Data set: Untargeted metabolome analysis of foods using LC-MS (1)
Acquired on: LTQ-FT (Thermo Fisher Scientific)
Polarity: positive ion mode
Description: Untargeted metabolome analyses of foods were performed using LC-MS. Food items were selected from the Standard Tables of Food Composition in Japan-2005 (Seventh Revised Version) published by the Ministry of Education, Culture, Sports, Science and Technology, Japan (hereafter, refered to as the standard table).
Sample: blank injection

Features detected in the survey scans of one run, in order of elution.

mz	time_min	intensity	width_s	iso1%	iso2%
257.193	75.45	3.0e3	20	-	-
613.821	75.45	3.0e3	18	-	-
357.245	75.48	3.1e3	55	-	-
297.242	75.51	5.0e3	11	-	-
359.261	75.54	6.5e3	144	-	-
789.197	75.54	5.7e3	21	-	-
552.453	75.54	5.1e3	29	-	-
394.608	75.54	4.4e3	27	-	-
424.961	75.54	4.3e3	22	-	-
422.293	75.54	3.0e3	50	-	-
373.240	75.57	5.8e3	7	-	-
789.210	75.57	5.7e3	22	-	-
378.248	75.57	5.0e3	146	-	-
394.612	75.60	3.7e3	30	-	-
365.272	75.60	3.0e3	45	-	-
325.210	75.60	2.9e3	14	-	-
311.221	75.63	6.4e3	16	21	-
1381.081	75.63	4.0e3	42	-	-
357.245	75.63	3.5e3	30	-	-
198.185	75.63	3.5e3	98	-	-
360.274	75.66	4.1e3	64	-	-
460.387	75.69	3.0e3	26	-	-
395.222	75.69	3.0e3	35	-	-
327.271	75.75	6.6e3	14	-	-
373.240	75.75	6.2e3	48	23	-
789.246	75.80	5.6e3	10	-	-
424.987	75.80	4.2e3	9	-	-
355.230	75.83	4.6e3	33	-	-
325.210	75.83	3.4e3	12	-	-
390.267	75.83	2.9e3	41	-	-
789.231	75.86	4.9e3	12	-	-
552.466	75.86	4.8e3	25	-	-
424.975	75.86	3.5e3	35	-	-
254.089	75.89	4.9e3	9	-	-
392.287	75.89	4.2e3	51	-	-
297.242	75.95	4.9e3	28	-	-
394.620	75.95	3.8e3	33	-	-
613.827	75.97	5.4e3	11	-	-
789.219	76.01	5.8e3	30	-	-
254.089	76.01	4.5e3	14	-	-
